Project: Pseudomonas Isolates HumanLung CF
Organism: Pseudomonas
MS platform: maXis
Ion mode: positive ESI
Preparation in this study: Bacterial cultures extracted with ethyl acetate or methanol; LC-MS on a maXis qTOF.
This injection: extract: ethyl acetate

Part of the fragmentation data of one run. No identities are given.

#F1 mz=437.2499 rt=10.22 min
149.0224,100
435.2155,58
151.1461,54
167.0360,43
228.1340,39
375.2093,38
391.8243,36
315.1653,33
325.2048,32
205.0707,31

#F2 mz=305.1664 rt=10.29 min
227.2035,100
212.9782,96
70.8817,94
224.8614,94
190.0533,73
231.1402,73
236.1551,73
168.9917,71
221.9115,71
303.1404,71

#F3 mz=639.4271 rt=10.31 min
371.1716,100
637.3173,76
637.6337,72
569.3207,66
615.4280,66
177.1100,61
383.2625,55
312.3461,51
513.4854,51
571.3124,51

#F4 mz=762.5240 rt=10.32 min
760.4833,100
184.0742,39
760.5807,29
441.2357,17
759.5692,12
717.4395,11
442.2508,10
413.2031,9
226.9515,9
185.9917,9

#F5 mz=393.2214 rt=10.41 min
149.0206,100
349.1901,100
386.1501,91
311.1410,84
172.1774,82
362.1764,82
391.2082,81
277.1048,79
390.3784,79
177.1576,74

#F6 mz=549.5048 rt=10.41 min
547.3938,100
482.2599,95
481.2578,88
227.1224,54
485.2901,53
442.8724,51
483.1142,45
481.3097,43
547.2396,43
372.4566,42

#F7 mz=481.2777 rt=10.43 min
441.2922,100
327.8909,85
117.0236,78
413.2714,78
479.2544,74
479.2958,74
166.0868,67
425.2607,66
192.1133,64
259.0762,62

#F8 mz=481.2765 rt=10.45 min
479.2130,100
201.0733,56
414.2631,55
215.0916,54
318.6582,51
119.9735,50
441.2969,50
450.2267,50
375.1422,49
479.7753,49

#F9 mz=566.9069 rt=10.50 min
362.9259,100
226.9509,63
430.9099,45
564.6028,31
563.4077,30
227.9579,30
294.9352,27
565.3242,26
244.1653,23
433.3114,22

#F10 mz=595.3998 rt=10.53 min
593.3716,100
521.3061,63
216.9191,61
214.2170,59
333.9642,58
344.8910,58
525.2841,58
117.0947,57
260.2625,57
305.1585,57

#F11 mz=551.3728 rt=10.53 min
481.2568,100
265.9554,51
465.2398,49
530.3854,45
548.2758,41
544.3926,40
207.0645,39
503.2488,38
548.8723,35
128.0418,34

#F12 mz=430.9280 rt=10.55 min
226.9524,100
429.3137,16
227.9550,13
429.1748,12
415.2605,11
195.1256,8
158.9637,8
389.1594,8
428.2884,7
103.0372,7

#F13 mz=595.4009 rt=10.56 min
525.2980,100
526.2928,80
550.5987,57
592.3958,35
89.0614,34
556.9616,34
200.0975,34
226.9536,34
129.9854,33
441.3045,33

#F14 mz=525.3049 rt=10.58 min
523.5936,100
522.3432,56
184.8873,51
523.2670,51
518.3301,37
380.3856,37
271.1426,35
327.2030,35
320.8780,34
434.2604,33

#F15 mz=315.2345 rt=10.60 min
313.2122,100
175.0609,80
313.3701,53
129.0929,48
186.0533,48
282.2355,47
224.2321,44
313.1630,43
261.2325,40
258.1833,39

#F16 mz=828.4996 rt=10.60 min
760.4885,100
761.4891,45
589.5150,40
762.5026,34
266.0413,29
590.5181,24
478.2290,22
441.2787,13
339.2875,13
763.4937,13

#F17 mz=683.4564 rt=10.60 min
681.4415,100
681.3832,75
245.0708,66
158.9621,65
262.1208,59
305.1513,56
401.9236,56
365.2462,53
635.3796,53
341.2056,52

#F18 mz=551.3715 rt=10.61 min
481.2549,100
548.8577,93
465.2389,88
541.8418,81
482.2719,78
445.1155,74
274.1386,72
174.0386,71
337.1120,70
118.9470,68

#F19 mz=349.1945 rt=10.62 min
160.1459,100
70.0750,91
281.7112,88
330.2865,79
45.9663,75
216.9220,73
211.8705,71
218.1765,71
209.2547,70
347.2145,61

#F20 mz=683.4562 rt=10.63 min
601.2415,100
131.8360,92
226.9427,87
246.1405,84
213.1002,82
92.9809,77
270.9834,77
424.2601,77
643.3945,77
265.9618,74

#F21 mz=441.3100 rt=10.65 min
315.1501,100
188.0972,89
438.2428,87
439.3419,77
438.7957,73
202.1015,70
348.6701,70
265.9651,62
382.1767,62
376.1446,61

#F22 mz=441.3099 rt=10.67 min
438.2378,100
141.0522,80
439.3260,78
270.3181,77
438.7921,77
239.9343,74
245.0650,70
421.7236,68
307.9632,62
256.9672,61

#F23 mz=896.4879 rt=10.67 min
760.4865,100
761.4897,38
762.4952,22
413.2023,11
467.3925,11
763.4926,10
441.2895,9
455.2860,9
226.9515,9
706.1848,9

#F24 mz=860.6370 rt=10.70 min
441.2976,100
442.3017,27
331.1960,9
198.9742,8
443.3080,7
435.9044,7
158.9635,7
171.0075,7
441.7812,7
270.9694,6

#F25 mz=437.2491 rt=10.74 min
434.1365,100
434.2070,86
435.3977,70
406.7292,69
253.1256,66
426.4641,63
245.1117,62
232.2155,56
258.8555,56
434.3521,56

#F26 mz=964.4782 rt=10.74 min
760.4877,100
761.4923,33
362.9261,18
226.9516,15
762.5035,13
896.4614,13
828.4657,13
216.9222,12
829.4726,10
898.4689,10

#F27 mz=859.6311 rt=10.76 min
441.2968,100
442.3015,31
443.3059,4
226.9526,4
266.0387,3
315.1572,3
430.9102,2

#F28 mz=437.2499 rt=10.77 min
63.9953,100
434.2614,87
367.3367,84
389.0567,78
391.2968,76
171.0748,75
184.8801,75
356.2599,75
371.1638,73
429.0929,73

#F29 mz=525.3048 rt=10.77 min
522.5947,100
523.5994,65
95.0489,43
186.9010,43
303.1838,43
320.1868,40
288.3078,40
147.9394,37
522.3502,37
523.2653,37

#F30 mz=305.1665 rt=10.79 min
303.1018,100
303.1306,52
82.9493,32
147.1034,31
285.2656,30
303.1946,29
290.0032,26
57.0783,25
217.7698,25
256.2753,23

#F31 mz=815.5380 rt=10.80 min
270.9724,100
226.9504,97
442.3080,96
813.4821,87
396.2720,78
146.9804,70
811.4590,65
45.0629,64
397.3461,63
475.4878,63

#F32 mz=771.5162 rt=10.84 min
226.9499,100
430.9103,62
195.0032,35
498.9052,33
158.9637,32
769.4999,29
767.5450,29
769.7444,29
362.9167,24
769.4232,24

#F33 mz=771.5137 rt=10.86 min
226.9535,100
566.8835,90
430.9095,48
362.9238,38
351.1930,36
768.5418,34
158.9619,34
634.8699,34
271.1521,30
642.9746,29

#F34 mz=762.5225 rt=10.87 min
760.4848,100
184.0715,46
167.9797,24
478.2299,19
760.5772,17
185.9917,17
327.2213,16
441.2332,16
226.0183,13
224.0067,12

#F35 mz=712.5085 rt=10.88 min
575.4998,100
576.5033,27
164.0073,7
135.1179,6
265.2561,5
280.2629,5
308.2963,5
311.2545,4
247.2378,4
120.9807,4

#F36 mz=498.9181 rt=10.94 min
226.9519,100
158.9643,66
175.0141,47
455.3314,27
497.3148,21
497.2366,16
476.9555,15
105.0810,14
333.1125,13
168.0826,12

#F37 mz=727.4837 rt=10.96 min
685.4324,100
441.2919,42
524.8366,37
541.2596,34
300.9990,33
377.3230,33
686.4359,33
289.0657,32
227.9693,31
322.8847,31

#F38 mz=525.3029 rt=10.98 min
522.5991,100
455.3028,37
523.2526,36
260.1696,35
518.8291,35
435.8960,33
523.4057,31
283.2669,30
388.9553,28
458.3434,28

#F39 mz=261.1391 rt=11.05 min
259.0771,100
259.1134,73
175.0641,71
198.1500,63
125.9788,59
242.7346,57
88.0168,55
202.0847,52
128.9259,51
180.2245,51

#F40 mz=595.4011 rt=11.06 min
526.2814,100
226.9520,93
525.2869,82
243.1200,76
592.4153,76
593.3609,64
428.2451,61
570.6953,61
593.8544,61
129.9854,57

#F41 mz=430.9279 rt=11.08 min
226.9515,100
429.3155,38
149.0295,23
158.9650,19
429.2292,16
415.2577,15
344.1781,11
177.1180,11
294.9352,11
125.1316,10

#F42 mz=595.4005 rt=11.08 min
525.2827,100
593.5046,64
243.1126,58
99.0433,54
483.0009,54
526.2867,47
173.0768,46
394.8788,45
571.0463,45
253.1506,43

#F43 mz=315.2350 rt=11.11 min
112.0959,100
146.9366,87
120.8509,85
277.2039,75
177.0462,73
215.0444,73
151.0531,70
150.8548,68
257.1769,68
86.0823,67

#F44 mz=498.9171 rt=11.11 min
226.9497,100
455.3132,69
158.9634,36
362.9284,23
496.2382,14
456.3177,13
478.5808,13
294.9441,12
333.1205,11
457.3285,11

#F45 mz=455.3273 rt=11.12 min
453.2875,100
232.1361,80
422.1474,76
331.9233,75
453.2382,70
315.2888,68
389.0132,68
134.0196,67
183.1391,64
277.1675,63

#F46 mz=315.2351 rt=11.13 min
186.0514,100
313.2029,100
235.0096,97
188.8590,87
164.9193,73
240.2357,73
313.1269,73
216.7576,71
292.7638,71
188.0723,70

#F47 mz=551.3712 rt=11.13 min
481.2563,100
549.2986,68
548.4751,61
432.1809,58
417.2399,57
246.9336,55
226.9468,53
122.0943,52
243.9941,51
437.2335,51

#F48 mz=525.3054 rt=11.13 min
522.5947,100
523.5984,80
455.3133,52
523.2579,32
455.3696,29
271.2930,28
324.9642,28
226.9514,28
441.3159,28
284.2578,27

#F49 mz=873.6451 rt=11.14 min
441.2943,100
455.3122,93
226.9498,55
442.3010,43
457.3192,32
805.4852,24
456.3139,23
265.9629,21
401.9461,20
566.8827,16

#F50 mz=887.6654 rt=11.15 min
455.3104,100
456.3159,42
226.9512,14
885.4570,8
817.6097,8
456.3940,7
538.8498,7
242.2633,7
455.2379,6
115.0753,6

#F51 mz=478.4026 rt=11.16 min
441.2935,100
144.0785,85
155.0506,85
155.2043,82
149.0256,76
109.0977,74
435.2228,70
289.1870,68
316.2049,68
392.1594,68

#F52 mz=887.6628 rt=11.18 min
455.3119,100
456.3150,13
457.3222,10
748.4888,9
344.8170,8
315.1503,7
469.3102,7
816.5095,7
288.1594,7
885.6605,6

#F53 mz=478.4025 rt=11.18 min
441.3044,100
149.0233,63
475.3258,39
343.2191,37
371.2331,37
288.9097,35
467.7878,34
329.1815,34
475.4138,34
367.7528,32

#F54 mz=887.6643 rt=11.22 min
455.3148,100
456.3162,21
226.9516,12
816.5180,10
457.3163,9
521.8801,9
748.4866,9
401.2513,8
818.4497,8
276.9470,8

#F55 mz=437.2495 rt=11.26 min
371.1607,100
435.1446,77
315.1625,68
313.1559,63
275.1548,61
356.3958,61
382.4378,61
363.3785,60
129.9831,56
299.0655,55

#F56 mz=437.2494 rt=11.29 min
435.2314,100
435.3474,57
411.0334,55
396.1807,54
406.7447,47
434.1277,46
242.9234,45
268.2998,45
377.1948,45
334.3205,44

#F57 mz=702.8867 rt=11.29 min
226.9518,100
430.9123,69
498.9005,58
563.5011,54
362.9330,26
120.9633,21
564.5054,21
271.0807,19
158.9635,18
566.8837,18

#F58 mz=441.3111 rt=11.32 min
438.2428,100
439.3315,59
439.2378,55
136.0196,43
293.2784,39
170.0952,37
416.2778,37
275.1108,36
375.1843,36
431.0902,35

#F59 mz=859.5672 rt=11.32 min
441.2965,100
226.9486,95
362.9210,83
791.4573,70
242.7714,66
442.3054,66
469.9282,61
856.5659,56
455.3193,55
158.9646,54

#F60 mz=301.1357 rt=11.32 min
202.1637,100
299.1889,100
260.1629,91
227.1285,83
276.8004,83
231.0555,82
299.1167,72
283.1690,70
153.8193,69
185.8852,65

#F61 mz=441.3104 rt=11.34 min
438.2458,100
302.9211,71
402.2873,66
438.3727,66
122.0990,62
139.0718,62
421.0740,59
331.1053,57
271.1691,56
438.2036,55

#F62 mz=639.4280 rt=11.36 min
569.3154,100
593.5957,50
637.3708,48
562.7849,45
437.1886,43
261.1331,42
574.3845,42
637.4636,38
431.9378,37
591.2580,36

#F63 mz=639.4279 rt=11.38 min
569.3126,100
637.3861,37
637.3268,32
570.3118,30
551.3314,29
400.7641,27
429.5261,26
319.1234,25
295.1795,24
604.3777,24

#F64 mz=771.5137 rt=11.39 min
226.9511,100
362.9234,62
769.4978,37
498.9029,32
195.0021,30
196.0104,27
158.9614,25
702.8813,25
430.9143,24
227.9532,22

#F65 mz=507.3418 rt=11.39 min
437.2370,100
505.3416,46
505.4230,37
469.3232,34
472.7496,28
303.1114,25
459.2151,25
402.4786,25
504.8345,24
226.1133,24

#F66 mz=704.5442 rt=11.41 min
563.5040,100
430.9129,49
564.5071,45
226.9509,28
362.9279,28
498.9019,19
663.4448,18
158.9627,18
565.5080,15
701.3941,15

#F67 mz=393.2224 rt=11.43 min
226.9503,100
391.2043,98
177.7993,49
227.2667,45
291.2006,45
390.3391,43
273.1549,41
326.9370,40
120.9869,39
327.1925,37

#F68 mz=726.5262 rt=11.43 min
563.5063,100
685.4377,69
164.0083,65
686.4409,51
120.9673,33
586.4979,31
226.9536,31
589.5172,29
564.5099,28
683.4728,28

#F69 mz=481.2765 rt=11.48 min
441.2977,100
478.1725,46
442.2987,35
297.1669,29
216.9308,27
441.3459,27
478.7823,25
276.1751,24
434.3351,24
419.2751,24

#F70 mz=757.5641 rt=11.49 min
755.4547,100
184.0717,89
195.0031,38
430.9168,37
134.0981,33
223.8065,33
325.2912,32
437.2175,31
573.5071,31
426.4509,30

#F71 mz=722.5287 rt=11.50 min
120.9632,100
685.4395,76
585.4844,62
563.5056,58
578.5383,48
226.9496,42
686.4286,40
720.4672,37
135.0051,36
270.9982,32

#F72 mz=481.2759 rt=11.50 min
441.2994,100
479.2502,76
448.9352,55
314.0679,54
479.3630,54
344.1595,48
297.2716,46
417.1225,46
442.3034,45
478.7729,45

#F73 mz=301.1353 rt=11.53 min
147.0649,100
298.0513,91
253.0654,87
165.0194,83
146.1062,81
134.9521,79
284.1747,77
299.2228,74
299.1510,66

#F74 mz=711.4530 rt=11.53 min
495.2643,100
708.4973,92
663.4534,66
708.5352,61
226.9519,59
709.4718,55
280.2607,52
439.2005,50
709.4029,47
551.3212,46

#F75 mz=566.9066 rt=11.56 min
226.9517,100
362.9265,89
430.9144,73
158.9638,45
294.9382,30
565.3223,22
564.3630,20
565.3810,19
56.9447,16
563.8550,15

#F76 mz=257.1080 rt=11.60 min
255.1240,100
177.9826,70
112.0921,68
152.0579,64
161.0085,57
178.1127,56
241.1564,55
211.1156,51
199.0979,48
150.0161,47

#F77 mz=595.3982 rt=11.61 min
526.3030,100
525.2875,84
184.8869,71
593.5135,67
175.1459,49
157.1091,44
593.3071,44
111.1168,42
226.9473,42
243.1224,42

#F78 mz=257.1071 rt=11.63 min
239.1478,100
145.1411,95
80.0575,91
255.1432,91
134.0822,88
240.1964,86
255.2542,83
106.0521,79
219.1051,78
144.0358,76

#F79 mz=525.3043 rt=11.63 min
522.5934,100
523.6018,57
456.3184,56
455.3218,53
255.2129,53
446.7930,46
276.1657,44
147.0626,40
453.3651,39
420.8825,38

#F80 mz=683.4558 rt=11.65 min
613.3378,100
681.6253,52
321.8805,48
680.4563,46
247.2093,45
243.1251,42
300.2776,42
402.0358,42
281.0605,40
333.1612,40

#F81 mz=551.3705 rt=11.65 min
481.2634,100
549.3125,50
340.2731,49
235.2053,47
386.2210,46
313.1803,45
482.2650,44
343.2414,43
408.2833,43
549.3525,43

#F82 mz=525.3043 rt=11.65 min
523.6067,100
522.5937,62
523.2068,30
455.3164,29
401.1386,22
292.9789,22
522.5491,22
226.9456,21
298.3259,21
523.3845,21

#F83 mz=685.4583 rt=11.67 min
683.4316,100
683.5433,15
615.4911,9
469.3383,7
226.9532,7
549.4831,6
158.9622,6
243.1344,5
135.0006,5
419.9844,5

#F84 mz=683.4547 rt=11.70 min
615.4973,100
226.9544,58
613.3290,42
681.5515,41
663.4548,36
639.7599,35
298.2769,35
616.4927,35
137.0144,34
291.2135,33

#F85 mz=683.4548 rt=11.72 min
681.5539,100
227.1642,87
680.9902,84
597.4168,80
495.2602,72
197.9702,70
311.3162,68
479.3427,68
595.2304,68
618.3576,66

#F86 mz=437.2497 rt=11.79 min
434.2011,100
283.2494,64
351.1451,63
435.2603,60
434.1444,56
333.0884,53
320.8674,52
184.8883,49
435.2162,49
155.0655,48

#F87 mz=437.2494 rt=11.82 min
435.2200,100
244.0293,63
227.2012,59
216.9196,55
389.2150,55
434.7276,55
369.2777,54
244.2314,51
187.0540,48
189.0895,48

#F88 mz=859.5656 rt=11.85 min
226.9502,100
793.4916,86
857.5460,86
197.0818,84
791.4673,84
487.2355,67
748.4695,60
856.7418,54
857.7430,52
195.0676,50

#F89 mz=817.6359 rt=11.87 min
815.5158,100
748.4814,30
578.5217,12
167.9839,11
270.9795,11
577.5254,10
226.9515,10
750.4812,9
106.0501,9
123.1236,9

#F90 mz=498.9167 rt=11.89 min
226.9508,100
158.9655,31
362.9241,15
496.2575,12
294.9377,9
497.2290,9
497.2674,9
456.3073,9
227.9567,9
455.3127,9

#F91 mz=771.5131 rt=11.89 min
226.9518,100
195.0028,69
498.9034,68
769.5005,60
158.9639,56
362.9263,49
430.9152,44
108.0801,36
427.2197,24
769.7471,21

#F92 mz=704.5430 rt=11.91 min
563.5031,100
430.9152,50
564.5095,40
226.9508,22
362.9260,22
565.5085,21
498.9058,14
566.8951,12
663.4590,12
569.3151,11

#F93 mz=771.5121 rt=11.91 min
226.9503,100
195.0035,81
362.9304,57
158.9628,51
430.9155,51
498.8970,48
769.5079,41
566.8903,36
634.8721,35
219.2115,20

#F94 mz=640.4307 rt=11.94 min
638.2197,100
459.2915,42
573.3530,41
337.9299,40
554.3049,38
291.0118,35
122.0951,34
558.1198,33
637.5421,33
261.1280,32

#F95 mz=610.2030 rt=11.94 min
355.0716,100
356.0694,48
239.0955,29
357.0622,28
607.5143,23
285.0132,23
281.0483,17
135.0008,17
474.9365,14
300.0654,14

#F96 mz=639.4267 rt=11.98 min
569.3154,100
637.3526,88
160.9681,63
630.8058,62
637.5148,62
572.2797,56
469.9946,55
570.3212,55
591.7090,55
271.0745,53

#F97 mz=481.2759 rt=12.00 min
441.2952,100
442.3024,71
135.0018,33
478.2914,25
426.3866,24
411.7447,23
441.0585,22
393.7735,20
250.0898,20
302.3608,20

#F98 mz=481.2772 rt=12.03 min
479.2582,100
441.2992,97
442.3007,71
141.1704,48
449.5141,48
478.2243,47
361.9920,44
463.9152,44
210.9827,43
397.7235,42

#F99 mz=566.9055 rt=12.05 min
362.9252,100
226.9517,88
430.9126,79
158.9626,43
294.9360,25
498.8976,18
565.3666,17
523.5627,16
363.9339,15
564.6009,14

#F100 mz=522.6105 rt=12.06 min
221.1594,100
361.4163,98
243.1282,89
272.2382,87
353.2175,87
480.9177,85
260.1631,83
519.3370,83
519.3819,83
122.0902,81
